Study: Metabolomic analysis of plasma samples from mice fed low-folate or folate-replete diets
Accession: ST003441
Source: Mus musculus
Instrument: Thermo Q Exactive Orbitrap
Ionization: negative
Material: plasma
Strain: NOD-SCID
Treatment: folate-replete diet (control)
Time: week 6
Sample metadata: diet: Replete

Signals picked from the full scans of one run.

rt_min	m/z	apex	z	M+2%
1.56	653.305	1.4e5	-	-
1.56	769.509	1.2e5	1	-
1.56	535.474	1.2e5	-	-
1.56	298.102	8.9e4	-	-
1.56	298.276	8.5e4	-	-
1.56	264.140	7.8e4	-	-
1.56	72.703	7.6e4	-	-
1.56	670.299	6.7e4	-	-
1.56	523.183	6.2e4	-	-
1.56	112.986	5.3e4	-	-
1.58	264.210	3.3e5	2	-
1.58	529.427	3.2e5	1	-
1.58	277.720	3.0e5	-	-
1.58	328.287	2.6e5	-	-
1.58	531.443	2.1e5	1	-
1.58	96.288	1.9e5	-	-
1.58	890.561	1.9e5	1	-
1.58	531.214	1.3e5	-	-
1.58	498.931	1.2e5	-	-
1.58	284.296	1.2e5	-	-
1.58	864.545	1.2e5	1	-
1.58	588.469	8.4e4	-	-
1.58	289.247	7.9e4	-	-
1.58	929.364	7.8e4	-	-
1.60	282.281	4.2e5	-	-
1.60	561.492	4.0e5	1	-
1.60	575.472	3.8e5	-	-
1.60	114.936	3.6e5	-	-
1.60	286.223	2.9e5	2	-
1.60	533.458	2.7e5	1	-
1.60	740.527	1.6e5	1	-
1.60	695.470	1.5e5	-	-
1.60	365.344	1.3e5	-	-
1.60	505.427	1.3e5	-	-
1.60	296.237	1.2e5	-	-
1.60	93.732	1.1e5	-	-
1.60	367.359	1.0e5	-	-
1.60	96.399	1.0e5	-	-
1.60	549.453	9.8e4	-	-
1.60	296.260	8.8e4	-	-
1.60	290.077	7.8e4	-	-
1.60	96.735	7.3e4	-	-
1.60	149.010	7.2e4	-	-
1.60	300.255	6.6e4	-	-
1.62	311.296	3.3e5	-	-
1.62	284.260	3.1e5	-	-
1.62	746.516	3.0e5	1	-
1.62	288.239	2.4e5	-	-
1.62	93.621	2.3e5	-	-
1.62	263.202	1.4e5	-	-
1.62	794.560	1.4e5	-	-
1.62	725.515	1.4e5	-	-
1.62	339.328	1.3e5	-	-
1.62	421.227	1.3e5	-	-
1.62	527.412	1.2e5	-	-
1.62	856.577	1.2e5	-	-
1.62	545.422	9.9e4	-	-
1.62	836.550	9.0e4	-	-
1.62	223.799	8.9e4	-	-
1.62	237.688	8.7e4	-	-
1.62	579.502	8.6e4	-	-
1.62	479.412	8.5e4	-	-
1.62	606.385	7.9e4	-	-
1.62	406.279	6.7e4	-	-
1.64	250.195	4.5e5	-	-
1.64	287.231	4.4e5	2	-
1.64	697.485	4.3e5	-	-
1.64	698.491	4.0e5	-	-
1.64	840.547	3.6e5	1	-
1.64	503.412	3.6e5	1	-
1.64	766.545	3.2e5	1	-
1.64	738.512	2.6e5	-	-
1.64	577.486	2.3e5	-	-
1.64	764.528	2.0e5	1	-
1.64	721.484	1.6e5	-	-
1.64	90.952	1.5e5	-	-
1.64	714.512	1.4e5	-	-
1.64	389.160	1.3e5	-	-
1.64	719.469	1.3e5	1	-
1.64	553.427	1.3e5	-	-
1.64	591.465	1.2e5	-	-
1.64	224.680	1.1e5	-	-
1.64	788.552	1.1e5	-	-
1.64	326.271	1.1e5	-	-
1.64	507.370	1.0e5	-	-
1.64	266.189	1.0e5	-	-
1.64	276.210	9.7e4	-	-
1.64	781.562	9.4e4	-	-
1.64	730.483	7.6e4	-	-
1.64	93.619	7.5e4	-	-
1.66	816.545	4.1e5	1	-
1.66	671.468	3.8e5	-	-
1.66	281.233	3.5e5	-	-
1.66	499.380	3.4e5	-	-
1.66	305.240	2.8e5	-	-
1.66	235.171	2.7e5	-	-
1.66	477.396	2.5e5	-	-
1.66	571.168	2.3e5	-	-
1.66	329.192	2.1e5	-	-
1.66	774.547	1.7e5	-	-
1.66	238.194	1.7e5	-	-
1.66	750.550	1.7e5	-	-
1.66	430.378	1.6e5	-	-
1.66	337.312	1.4e5	-	-
1.66	535.401	1.3e5	-	-
1.66	93.732	1.1e5	-	-
1.66	515.375	1.1e5	-	-
1.66	571.439	1.0e5	-	-
1.66	608.400	9.6e4	-	-
1.68	471.349	4.2e5	-	-
1.68	573.455	3.6e5	-	-
1.68	281.133	2.9e5	-	-
1.68	355.265	2.7e5	-	-
1.68	502.399	2.4e5	-	-
1.68	302.222	2.3e5	-	-
1.68	521.422	1.9e5	-	-
1.68	297.281	1.9e5	-	-
1.68	258.192	1.9e5	-	-
1.68	260.207	1.6e5	-	-
1.68	357.281	1.5e5	-	-
1.68	722.518	1.3e5	-	-
1.68	761.551	1.2e5	-	-
1.68	285.215	1.2e5	-	-
1.68	127.897	1.1e5	-	-
1.68	279.164	1.0e5	-	-
1.68	93.845	9.6e4	-	-
1.68	244.176	8.7e4	-	-
1.68	313.079	8.1e4	-	-
1.70	756.560	2.8e5	-	-
1.70	699.500	2.7e5	1	-
1.70	91.065	2.5e5	-	-
1.70	519.407	2.4e5	-	-
1.70	295.265	2.3e5	-	-
1.70	742.543	2.2e5	1	-
1.70	576.474	2.1e5	-	-
1.70	94.069	2.0e5	-	-
1.70	125.900	2.0e5	-	-
1.70	499.311	1.9e5	-	-
1.70	764.570	1.8e5	-	-
1.70	451.380	1.7e5	-	-
1.70	726.515	1.7e5	-	-
1.70	435.959	1.7e5	-	-
1.70	832.576	1.5e5	-	-
1.70	533.386	1.5e5	-	-
1.70	816.581	1.4e5	-	-
1.70	804.557	1.4e5	-	-
1.70	792.546	1.3e5	-	-
1.70	70.314	1.1e5	-	-
1.70	238.128	1.1e5	-	-
1.70	441.302	1.1e5	-	-
1.70	136.863	1.1e5	-	-
1.70	275.231	7.8e4	-	-
1.72	419.318	4.4e5	-	-
1.72	463.344	4.1e5	-	-
1.72	254.250	3.8e5	-	-
1.72	421.333	3.5e5	1	-
1.72	475.381	3.3e5	1	-
1.72	308.297	2.9e5	-	-
1.72	517.391	2.8e5	1	-
1.72	236.179	2.7e5	2	-
1.72	390.241	2.6e5	-	-
1.72	259.200	2.2e5	2	-
1.72	489.360	1.8e5	-	-
1.72	465.360	1.7e5	-	-
1.72	493.391	1.7e5	-	-
1.72	509.290	1.6e5	-	-
1.72	672.472	1.6e5	-	-
1.72	275.202	1.5e5	-	-
1.72	722.490	1.4e5	-	-
1.72	593.481	1.2e5	-	-
1.72	329.271	1.2e5	-	-
1.72	723.498	1.2e5	-	-
1.72	230.160	1.2e5	-	-
1.72	423.349	1.2e5	-	-
1.72	386.238	1.1e5	-	-
1.72	874.618	8.8e4	-	-
1.74	237.186	3.0e5	-	-
1.74	224.179	2.7e5	-	-
1.74	433.333	2.3e5	-	-
1.74	435.313	2.1e5	-	-
1.74	223.673	2.1e5	-	-
1.74	575.361	1.8e5	-	-
1.74	222.665	1.8e5	-	-
1.74	125.900	1.8e5	-	-
1.74	217.171	1.6e5	-	-
1.74	491.375	1.6e5	-	-
1.74	250.696	1.6e5	-	-
1.74	321.244	1.4e5	-	-
1.74	537.417	1.3e5	-	-
1.74	631.346	9.8e4	-	-
1.74	547.438	9.5e4	-	-
1.74	91.178	9.5e4	-	-
1.74	272.207	9.4e4	-	-
1.76	763.567	4.3e5	-	-
1.76	393.302	2.9e5	-	-
1.76	608.359	2.8e5	-	-
1.76	196.985	2.8e5	-	-
1.76	289.039	2.5e5	-	-
1.76	265.218	2.2e5	-	-
1.76	210.163	2.1e5	-	-
